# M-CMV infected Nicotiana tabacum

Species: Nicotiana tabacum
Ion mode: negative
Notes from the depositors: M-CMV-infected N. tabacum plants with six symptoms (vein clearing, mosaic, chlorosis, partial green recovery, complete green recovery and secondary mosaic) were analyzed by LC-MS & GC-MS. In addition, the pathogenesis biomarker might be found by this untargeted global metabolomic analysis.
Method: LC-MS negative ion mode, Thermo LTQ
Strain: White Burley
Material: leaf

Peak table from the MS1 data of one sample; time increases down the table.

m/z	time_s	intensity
369.2	283	8.8e2
620.7	283	8.1e2
644.8	283	8.0e2
833.3	283	7.3e2
604.4	283	7.3e2
358.4	283	7.1e2
228.3	284	3.0e3
599.5	284	2.1e3
499.4	284	2.0e3
356.4	284	1.8e3
212.2	284	1.7e3
272.9	284	1.7e3
683.4	284	1.6e3
591.1	284	1.5e3
645.5	284	1.2e3
337.2	284	9.7e2
531.5	284	8.4e2
727.2	284	6.9e2
652.3	284	2.7e3
357.0	284	2.4e3
629.4	284	1.0e3
743.8	284	8.1e2
537.3	284	8.1e2
395.4	285	5.5e3
357.4	285	2.2e3
341.3	285	2.1e3
264.9	285	1.3e3
417.5	285	1.3e3
539.4	285	1.3e3
624.2	285	9.0e2
490.6	285	8.1e2
296.6	285	7.6e2
196.1	285	7.1e2
567.3	285	1.7e3
737.4	285	9.8e2
262.4	286	1.2e3
502.5	286	1.2e3
479.3	286	1.1e3
568.4	286	1.0e3
768.1	286	7.5e2
496.5	286	7.1e2
329.2	286	3.5e3
270.3	286	2.6e3
589.1	286	1.6e3
371.0	286	1.5e3
261.3	286	1.1e3
480.2	286	9.6e2
413.2	286	9.1e2
621.7	286	8.9e2
687.3	286	8.6e2
736.9	286	7.5e2
477.5	286	7.5e2
617.1	286	7.0e2
472.9	286	6.9e2
889.0	286	2.3e3
548.8	286	1.8e3
373.1	286	1.6e3
504.8	286	1.4e3
399.0	286	1.3e3
679.1	286	1.2e3
412.7	286	1.2e3
604.9	286	1.1e3
659.3	286	9.5e2
583.0	286	9.1e2
420.8	286	8.8e2
902.2	286	8.6e2
437.1	286	7.3e2
603.3	286	7.1e2
395.3	287	4.5e3
608.5	287	2.0e3
160.2	287	1.9e3
330.5	287	1.1e3
231.0	287	1.0e3
415.2	287	9.6e2
393.2	287	8.8e2
733.1	287	8.1e2
265.4	287	8.0e2
416.4	287	7.4e2
301.1	287	7.4e2
524.3	287	7.4e2
835.6	287	7.0e2
528.9	287	7.0e2
343.2	287	2.5e3
609.3	287	1.9e3
328.5	287	1.6e3
376.4	287	1.6e3
379.0	287	9.2e2
712.6	287	7.4e2
709.5	288	4.1e3
484.7	288	1.0e3
565.0	288	8.3e2
481.5	288	7.9e2
423.4	288	5.5e3
424.4	288	1.5e3
561.3	288	1.3e3
549.2	288	1.1e3
672.7	288	8.5e2
632.4	288	8.2e2
250.9	289	3.9e3
482.8	289	1.5e3
418.4	289	8.7e2
664.6	289	8.1e2
735.6	289	7.4e2
429.3	289	7.3e2
669.5	289	1.5e3
266.2	289	8.1e2
364.4	289	7.6e2
508.4	290	2.2e3
819.4	290	1.1e3
287.1	290	9.4e2
553.0	290	8.2e2
628.5	290	7.6e2
361.3	290	7.3e2
258.7	290	7.0e2
575.2	290	2.8e3
469.4	290	1.8e3
646.4	290	1.2e3
658.8	290	1.2e3
614.6	290	7.5e2
566.6	290	7.4e2
512.4	290	7.2e2
665.5	291	1.9e3
383.2	291	1.6e3
618.6	291	9.8e2
563.5	291	8.8e2
580.8	291	8.5e2
688.4	291	7.8e2
671.4	291	7.6e2
501.5	291	3.5e3
86.1	291	1.2e3
524.5	291	8.6e2
252.1	291	8.1e2
407.0	291	7.7e2
811.5	291	7.6e2
751.2	291	7.0e2
354.7	291	7.0e2
144.2	292	4.3e3
681.2	292	3.1e3
499.4	292	2.3e3
500.6	292	1.3e3
320.3	292	1.1e3
567.2	292	8.7e2
730.4	292	8.6e2
473.4	292	8.4e2
735.0	292	7.5e2
486.6	292	7.2e2
409.2	292	1.9e3
334.8	292	1.8e3
599.5	292	8.4e2
428.8	292	7.0e2
589.1	293	2.3e3
413.2	293	1.7e3
522.5	293	1.3e3
348.7	293	9.8e2
733.2	293	7.4e2
601.5	293	7.1e2
505.4	293	4.8e3
588.7	293	3.4e3
489.2	293	2.6e3
448.7	293	9.4e2
427.2	293	9.3e2
363.2	293	8.9e2
711.2	293	8.1e2
335.2	294	2.5e3
772.3	294	2.5e3
619.3	294	1.8e3
550.6	294	1.0e3
639.4	294	1.0e3
346.7	294	9.6e2
433.3	294	9.3e2
196.2	294	8.6e2
765.1	294	7.8e2
436.9	294	7.6e2
425.3	294	2.6e3
445.4	294	1.2e3
719.2	294	9.9e2
475.0	294	7.6e2
477.2	294	7.0e2
325.3	295	5.2e3
380.1	295	2.0e3
699.2	295	1.4e3
372.5	295	1.1e3
96.2	295	1.1e3
478.9	295	9.0e2
397.3	295	3.1e3
697.1	295	3.0e3
440.7	295	2.8e3
689.4	295	1.5e3
543.3	295	1.1e3
547.4	295	9.4e2
703.5	295	8.5e2
516.8	295	8.0e2
604.2	295	7.7e2
607.5	295	7.1e2
759.4	296	1.7e3
635.1	296	8.8e2
611.5	296	8.6e2
557.3	296	8.1e2
289.2	296	7.3e2
691.6	296	4.9e3
